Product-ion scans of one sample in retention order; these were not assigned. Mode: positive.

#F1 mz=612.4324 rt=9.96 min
80.0526:6 81.0692:12 130.0338:6 137.1347:12 152.0801:6 175.1477:8 215.1854:9 235.1056:8 245.2267:6 335.1568:6 339.1967:8 374.3431:6 383.2486:8 418.3351:7 435.2883:8 445.3407:7 451.3799:8 452.8180:7 515.3817:10 575.3928:7 592.4049:9 593.4038:6 595.4316:8 597.4304:8 609.4164:23 610.3275:7 610.4157:23 612.4318:100

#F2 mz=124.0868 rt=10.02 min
83.0573:10 102.9701:5 124.0888:100

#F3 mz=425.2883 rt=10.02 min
81.0713:1 109.1031:2 110.1085:1 111.1181:1 149.1033:1 155.0090:2 158.0053:1 165.0913:10 167.0291:1 170.9061:1 173.1394:1 175.1147:1 191.1138:2 202.1678:1 203.1072:2 205.1076:1 211.1697:1 219.1356:2 231.1381:2 233.1465:1 345.2859:3 346.2701:1 376.2791:2 385.2086:1 422.2976:2 423.2411:1 423.2782:3 425.2873:100

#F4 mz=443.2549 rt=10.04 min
109.1014:3 119.0839:7 131.0785:3 133.0658:6 149.0980:3 165.0930:13 176.9944:7 177.0927:4 193.1645:4 197.9589:4 203.1073:3 206.1246:3 219.1751:13 313.2468:4 328.2901:3 339.2220:4 369.2421:4 387.2605:3 409.3381:3 423.3607:5 426.3863:3 427.3543:14 428.3598:11 440.3315:6 441.2474:3 441.2978:16 441.3360:17 443.2521:100

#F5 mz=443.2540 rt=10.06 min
133.1346:4 135.1172:3 165.0880:8 176.9939:9 187.1133:3 189.1273:3 195.1371:3 199.9984:3 203.1072:3 210.1346:3 217.0540:3 219.1725:3 246.1567:3 282.2751:3 283.2778:3 300.2777:3 313.2186:3 331.2297:5 335.2497:3 387.2889:3 407.2072:3 423.3665:3 425.2881:3 427.3624:6 428.3636:6 441.3035:6 441.3626:3 443.2541:100

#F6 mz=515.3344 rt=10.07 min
126.0222:7 138.1580:4 147.1175:7 197.1389:4 209.1317:6 219.1420:7 234.0857:12 235.0920:12 337.2559:5 352.1526:4 357.3036:6 385.2676:5 462.2696:28 463.2644:14 463.4014:5 469.3425:6 480.2847:28 481.2898:9 497.3197:7 498.2897:4 498.3731:6 500.1866:5 512.2822:6 512.3540:5 512.4240:5 513.3192:80 513.4457:4 515.3328:100

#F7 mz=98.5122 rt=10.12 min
86.9821:12 87.0044:100 90.9464:13 96.0109:69

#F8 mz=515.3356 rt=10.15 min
79.0586:4 90.0630:3 109.1031:5 126.0226:4 187.0098:4 203.1804:4 234.0872:14 235.0306:3 235.0926:8 337.2547:7 441.3448:3 462.2655:16 463.2719:6 480.2788:14 482.2768:6 495.3809:4 495.4390:5 497.3176:5 497.3758:5 498.2894:7 498.3300:5 499.3555:5 499.3830:4 501.3914:8 512.3745:3 513.2463:4 513.3172:77 515.3367:100

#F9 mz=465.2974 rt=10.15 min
95.0874:5 127.0150:5 135.1162:4 153.0926:4 155.0097:6 163.1125:8 165.0901:40 171.1746:4 177.0900:4 183.0416:32 191.1134:10 205.1209:5 233.1561:4 247.1426:4 317.2440:4 341.3076:24 342.3051:11 427.3584:34 428.3672:9 429.3805:5 445.3682:23 446.3716:8 447.3813:4 448.3236:5 449.3002:14 463.2816:7 463.3445:11 465.2975:100

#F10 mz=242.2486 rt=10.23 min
113.9659:7 164.9874:8 177.9824:7 184.0718:10 200.2036:9 242.2491:100

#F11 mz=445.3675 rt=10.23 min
121.1005:3 149.0964:5 155.0123:9 163.1104:3 165.0918:28 166.0965:3 176.9895:5 177.0921:7 179.0750:4 183.0421:7 191.1062:3 203.1099:4 205.1234:3 225.1593:3 345.2813:5 397.2336:7 400.2439:3 427.3549:21 428.3585:7 429.3405:3 429.3704:4 442.4199:3 443.2532:100 443.3216:13 443.4184:4 445.3641:56

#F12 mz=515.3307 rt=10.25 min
153.1040:1 208.0670:1 217.0871:1 217.1264:2 219.0725:1 233.0828:1 235.0874:1 239.1774:1 257.2248:1 277.1976:1 288.1842:1 318.2166:1 352.1652:1 387.2893:1 399.2522:1 462.2628:5 463.2671:1 471.3488:1 480.2788:3 481.2767:2 495.3498:1 497.3235:2 498.2924:2 512.3319:3 512.3915:2 513.3182:16 513.3528:19 515.3340:100

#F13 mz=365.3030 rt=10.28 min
89.0577:6 119.0021:7 121.0990:5 130.0982:4 164.9898:4 169.0245:5 170.0197:4 180.1299:7 189.0643:8 205.0063:5 211.1473:5 212.0184:3 217.0364:3 247.0921:4 247.1286:5 258.2285:5 277.1487:6 287.1531:4 298.2629:4 316.1158:4 327.0075:4 344.8660:4 360.8019:7 362.1965:6 363.1686:5 363.2850:48 363.7570:5 365.2996:100

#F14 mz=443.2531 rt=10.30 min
123.1137:5 149.1017:7 165.0911:14 166.0144:5 167.0989:5 176.9935:15 180.0858:6 181.2034:6 187.1133:6 190.1070:5 191.1081:10 203.1421:6 216.9951:5 261.1101:5 288.1756:5 291.2292:5 300.2854:8 363.2202:5 375.2541:5 395.2253:8 397.2350:13 399.2578:7 411.3425:5 427.3082:5 427.3566:9 428.3436:6 441.3322:15 443.2563:100

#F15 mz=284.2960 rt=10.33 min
141.1642:3 144.1416:4 158.1558:2 163.1429:3 165.1643:2 168.9718:3 172.1625:4 177.1681:4 190.9003:3 195.1781:6 200.2059:3 209.1208:2 210.1226:2 212.1010:3 214.2619:3 216.1108:3 242.2484:2 244.1238:2 247.0668:2 247.2417:5 257.2188:3 258.1219:2 265.2487:4 266.2595:2 267.2657:4 284.2928:100

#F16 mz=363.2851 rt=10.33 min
107.0805:11 123.1158:9 129.1042:6 137.0050:7 147.1187:6 158.1199:7 172.1142:7 182.1223:6 199.1458:7 200.1442:6 207.0944:5 215.1810:10 223.0245:11 223.1708:6 271.2311:7 273.1564:8 294.2133:5 296.8242:6 328.3076:7 333.2216:6 345.2654:8 346.7150:8 354.7708:6 361.1885:13 361.2261:10 361.3067:7 361.7827:5 363.2875:100

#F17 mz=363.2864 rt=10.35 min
91.0548:5 95.0843:6 96.0432:5 101.0411:6 109.1034:6 119.0867:9 119.1418:9 120.0827:5 161.1377:6 173.9892:5 184.0718:6 185.0101:6 199.1321:7 200.1373:6 217.1442:5 219.2047:5 220.0928:6 221.0556:6 237.0631:8 263.2379:5 270.3260:8 313.1919:5 339.2287:8 341.7000:13 343.3078:6 347.0440:7 361.2684:5 363.2873:100

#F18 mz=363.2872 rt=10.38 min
147.1174:5 151.0956:6 155.1785:8 157.0998:3 186.0763:5 193.1236:3 203.0499:6 207.1377:5 208.2137:4 211.0789:6 217.1956:6 231.0548:5 251.1730:4 263.1578:4 265.1104:5 267.2244:4 336.8936:5 337.2222:9 339.2270:8 356.2246:7 357.2317:6 361.1737:8 361.2866:5 361.3110:5 361.3358:6 361.4233:6 363.2831:100

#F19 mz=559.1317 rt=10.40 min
122.0253:5 123.1180:6 147.1151:8 149.0965:5 184.1197:4 189.1623:4 207.1292:4 223.0635:10 225.0453:4 277.1597:4 291.2405:4 299.2827:4 305.2448:11 344.2676:5 357.0669:7 361.2995:5 373.0984:8 441.3958:4 515.3159:9 523.4426:5 539.4511:5 543.4086:4 545.4030:5 555.3884:5 556.4012:14 557.3798:56 557.4471:26 559.1287:100

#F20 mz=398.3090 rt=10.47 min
86.0997:3 96.0879:3 101.0922:3 119.0846:3 127.9543:3 132.1096:3 133.0353:3 133.0994:3 135.0797:5 135.1155:3 147.1161:3 157.1036:3 159.1247:4 179.1807:3 227.1434:3 235.2046:3 266.2866:47 267.2890:7 275.2421:7 276.2432:3 339.3020:3 364.3195:5 365.3235:3 383.1408:3 383.3318:42 384.3335:4 396.7357:3 398.3101:100

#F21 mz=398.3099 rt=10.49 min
86.0939:7 87.0248:4 89.0412:2 115.0197:5 123.1229:2 132.1020:7 133.1045:4 135.1180:2 147.0908:2 149.0901:3 150.0771:2 161.0973:2 177.1668:2 197.0778:2 266.2854:49 267.2868:4 268.2993:2 293.2284:2 306.3140:2 352.3130:2 365.3268:10 366.3237:3 379.3132:3 381.3114:2 383.3300:31 384.3326:3 396.3441:5 398.3084:100

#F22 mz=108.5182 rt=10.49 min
86.0103:31 87.0043:100 87.1124:32 91.0396:24 96.0105:76 96.0252:51

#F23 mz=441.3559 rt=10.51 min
89.0593:1 93.0724:1 99.0326:1 109.1048:2 135.0781:1 135.1194:2 141.0132:1 165.0965:2 166.9789:1 175.1110:1 175.1500:2 176.9972:2 193.1597:1 217.1993:1 260.2581:1 299.2658:1 355.2663:1 357.2349:1 385.2468:1 399.3051:1 407.3564:1 423.2620:1 427.3512:1 427.3744:2 438.5009:3 439.2461:2 439.3183:7 441.3545:100

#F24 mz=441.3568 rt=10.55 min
105.0743:2 108.0487:3 121.1031:8 123.0129:3 133.0650:3 135.1169:6 149.1318:4 165.0907:6 177.9370:3 181.0306:3 184.0487:3 186.1495:3 189.1658:4 203.1062:4 217.1580:3 221.1543:3 256.0363:3 257.1441:3 355.1894:4 395.2202:3 399.8675:4 405.3456:4 423.3388:4 427.3649:3 438.4974:5 439.3164:8 439.3612:14 441.3540:100

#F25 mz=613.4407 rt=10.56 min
86.1022:5 95.0926:4 133.1018:4 147.1155:5 201.1503:5 205.1969:5 235.1279:4 251.1207:5 260.1912:4 262.2266:4 317.1762:4 319.2210:4 328.2082:4 334.2112:11 501.4146:4 508.3733:4 531.3012:6 534.1887:4 594.5060:4 594.7809:5 595.4261:9 595.4807:7 599.4623:4 610.4064:7 610.4956:7 611.4250:31 611.5153:7 613.4421:100

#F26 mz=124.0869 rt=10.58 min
85.0654:6 124.0881:100

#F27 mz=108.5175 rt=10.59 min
77.9984:54 87.0031:67 95.0129:21 96.0098:100

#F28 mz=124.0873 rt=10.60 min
123.0385:4 123.0622:6 123.0916:10 123.9593:2 124.0397:25 124.0868:100

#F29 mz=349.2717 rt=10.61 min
95.0822:4 113.1345:3 123.1153:5 132.0833:4 150.1265:4 160.0441:5 161.0482:3 163.1146:5 179.0349:4 181.0446:4 184.0608:4 209.0952:6 215.0563:5 238.0796:6 259.2074:3 273.1776:3 293.1630:4 305.2205:4 305.2559:4 316.1053:5 325.6911:4 331.1481:4 333.2772:3 336.2656:5 347.0890:4 347.1662:3 347.2537:14 349.2709:100

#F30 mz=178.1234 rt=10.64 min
91.0520:7 119.0501:14 120.0506:9 120.9144:10 130.0648:4 162.0945:9 178.1250:100

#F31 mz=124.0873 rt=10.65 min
117.1281:5 124.0862:100

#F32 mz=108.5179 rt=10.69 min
77.9972:11 87.0023:34 89.5082:9 97.5133:10 98.5141:100 108.5159:10

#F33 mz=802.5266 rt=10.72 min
126.0217:51 127.0254:8 159.1170:5 182.1236:6 184.0741:15 217.0822:5 279.2441:6 287.2347:6 305.2467:13 319.2451:7 337.2518:21 355.2625:12 356.2633:5 374.2968:5 462.2700:29 463.2652:6 464.2625:7 480.2770:100 481.2610:6 481.2952:9 482.2726:9 496.2657:5 498.2869:9 798.5756:11 799.5584:8 800.1404:7 800.5424:9 802.5332:10

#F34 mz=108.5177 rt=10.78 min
77.9987:29 87.0036:100 95.0047:32 96.0095:78 97.9924:23 105.0170:27

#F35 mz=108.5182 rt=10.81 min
87.0038:100 87.0786:22 96.0098:58 99.0131:17

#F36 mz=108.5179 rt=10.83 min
77.9984:17 83.9302:19 86.0102:19 87.0039:100 95.0118:20 96.0056:75 100.1227:13

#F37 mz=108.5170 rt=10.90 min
86.0057:37 87.0049:100 96.0089:86 98.0136:42

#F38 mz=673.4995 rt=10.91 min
86.0952:7 124.9982:4 177.1371:3 205.1185:3 222.1594:3 231.1146:3 233.1520:6 284.1347:5 291.2018:4 298.1309:4 326.2418:5 379.1664:4 396.1920:4 504.4035:4 540.8207:4 578.4337:4 593.3718:4 617.3497:3 637.5005:3 652.4240:3 655.4861:5 657.4942:3 670.4715:9 670.5129:9 671.3765:4 671.4868:94 671.9333:3 673.5007:100

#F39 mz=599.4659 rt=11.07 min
97.1041:3 110.0741:4 123.1197:5 164.1069:4 175.1148:9 187.1511:4 190.1309:3 191.1102:5 201.0843:3 219.1349:3 239.1813:4 265.2123:4 317.2126:5 318.2154:12 319.3280:4 355.6533:3 378.2567:3 489.3935:5 559.4775:3 568.4316:3 581.4545:9 583.4656:6 585.4860:5 596.4484:15 596.5334:5 596.5941:4 597.4471:80 599.4660:100

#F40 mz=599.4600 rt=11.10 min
123.1219:4 136.0949:3 173.1284:3 275.2013:3 279.2341:5 301.2120:4 302.2183:3 317.2080:3 383.2565:4 459.3463:4 462.2961:3 559.4719:4 582.4676:4 583.4727:9 596.3792:3 596.4435:17 597.3647:9 597.4458:100 599.4646:81

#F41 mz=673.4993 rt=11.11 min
81.0666:4 89.0597:4 109.0917:3 153.0968:3 175.1250:5 223.1665:6 250.1489:5 284.1413:4 335.1805:4 341.1620:3 375.2087:3 381.1673:4 487.3133:4 533.4095:4 557.3730:4 606.0334:3 615.0873:3 641.9279:4 653.4824:4 655.4906:6 657.5128:5 658.5072:5 669.4897:4 670.4560:7 670.5214:5 671.4854:100 671.5664:4 673.4984:83

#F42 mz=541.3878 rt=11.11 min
92.1211:4 98.1077:5 148.0844:6 161.1363:5 191.1001:10 191.1441:6 194.0868:5 201.1317:5 203.1466:7 205.0968:9 205.1188:5 218.0910:11 234.0916:10 259.2115:6 262.1535:10 263.1638:4 275.1521:6 300.2959:4 318.2213:5 348.2613:6 413.2643:5 467.7487:5 538.4055:12 539.3286:33 539.4017:20 539.4600:6 539.8212:5 541.3864:100

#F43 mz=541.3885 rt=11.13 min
133.1024:3 175.0608:3 175.0746:4 191.0763:3 205.0851:3 219.1658:5 247.1320:3 261.1483:4 262.1525:3 284.1664:4 318.2970:5 329.2619:3 345.2915:4 346.2407:6 347.2507:3 348.2649:4 395.1830:4 413.2821:4 421.3259:3 445.3355:4 483.3302:3 488.2969:4 504.4342:3 525.3881:3 538.4023:3 538.6550:3 539.3398:21 541.3866:100

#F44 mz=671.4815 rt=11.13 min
161.1380:3 171.1077:4 184.0740:5 216.1362:4 227.1073:4 316.7541:4 351.1478:3 353.0820:3 364.3364:3 444.1802:5 474.3937:4 485.2675:3 520.3683:4 523.4617:4 541.3271:3 555.4268:6 583.4738:7 590.3583:4 615.4257:5 622.6431:5 653.4646:4 655.4938:6 656.5008:4 668.4082:7 668.4660:7 668.5047:6 669.4719:15 671.4830:100

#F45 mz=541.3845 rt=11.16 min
91.0547:2 124.1049:2 147.1223:2 148.0011:3 163.1119:4 171.1559:2 175.1453:3 205.0841:2 205.1590:2 257.1157:3 283.2806:3 300.2790:2 301.2245:3 301.2924:3 318.2238:3 374.1021:3 383.2243:2 484.2610:4 499.3774:2 503.3979:3 521.4265:4 524.3726:2 527.4020:4 538.2773:4 538.3928:6 539.3734:11 539.4079:10 541.3852:100

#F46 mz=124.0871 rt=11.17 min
84.0415:5 124.0874:100

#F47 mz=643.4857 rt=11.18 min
137.1340:4 161.1363:3 175.1406:4 194.1293:4 221.1153:4 279.2266:3 304.2360:4 319.2265:5 347.2571:3 364.2817:4 626.4769:4 627.4861:3 628.5134:3 640.4579:16 641.3464:5 641.4748:100 643.4880:84

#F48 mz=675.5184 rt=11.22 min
120.0732:6 132.1048:4 156.0420:4 167.0299:3 184.0750:14 185.0701:4 215.1445:6 218.0970:3 397.1904:5 398.3939:3 463.3738:4 475.2992:6 479.3186:4 497.3309:3 514.3505:4 587.3701:4 643.4249:3 654.4948:4 655.4785:5 656.4890:4 658.5098:6 672.4213:8 672.4863:34 673.4999:100 675.5162:95

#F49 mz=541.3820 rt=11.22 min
177.0975:20 181.9987:19 204.0815:23 215.1335:25 217.0849:19 233.1253:32 258.1812:28 262.1590:21 264.1626:20 282.2860:21 283.1815:23 295.1115:20 302.2252:24 331.3001:25 377.2163:24 485.2845:43 487.3083:23 497.3431:40 499.4015:21 502.2542:23 523.4463:29 525.3838:24 525.5110:28 538.2791:31 538.3889:36 539.3329:49 539.3667:58 539.4089:100

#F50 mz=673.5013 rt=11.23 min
86.0966:9 121.1002:5 123.1176:5 169.0468:4 184.0741:13 187.1481:4 245.2232:4 262.1941:3 279.2348:4 293.2106:3 301.2154:5 344.1916:4 352.2656:4 363.3471:3 375.2288:3 377.2330:5 396.1850:3 573.4518:3 654.4261:4 654.4736:3 655.4977:6 657.5077:7 658.5032:3 670.4618:9 671.4855:100 673.4991:100

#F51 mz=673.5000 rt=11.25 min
137.0937:3 170.1231:3 173.1298:5 184.0749:25 184.1257:3 219.1731:3 253.8591:4 273.1975:3 302.2340:3 323.1568:4 332.2465:5 341.0690:3 345.1325:4 347.2593:3 374.1441:3 392.2610:3 395.8900:4 482.3129:3 590.8926:4 642.4170:3 652.4028:4 655.5182:3 670.4102:4 670.4680:6 670.5265:7 671.3446:5 671.4857:77 673.5007:100

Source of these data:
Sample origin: Mus musculus
Acquired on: maXis
Study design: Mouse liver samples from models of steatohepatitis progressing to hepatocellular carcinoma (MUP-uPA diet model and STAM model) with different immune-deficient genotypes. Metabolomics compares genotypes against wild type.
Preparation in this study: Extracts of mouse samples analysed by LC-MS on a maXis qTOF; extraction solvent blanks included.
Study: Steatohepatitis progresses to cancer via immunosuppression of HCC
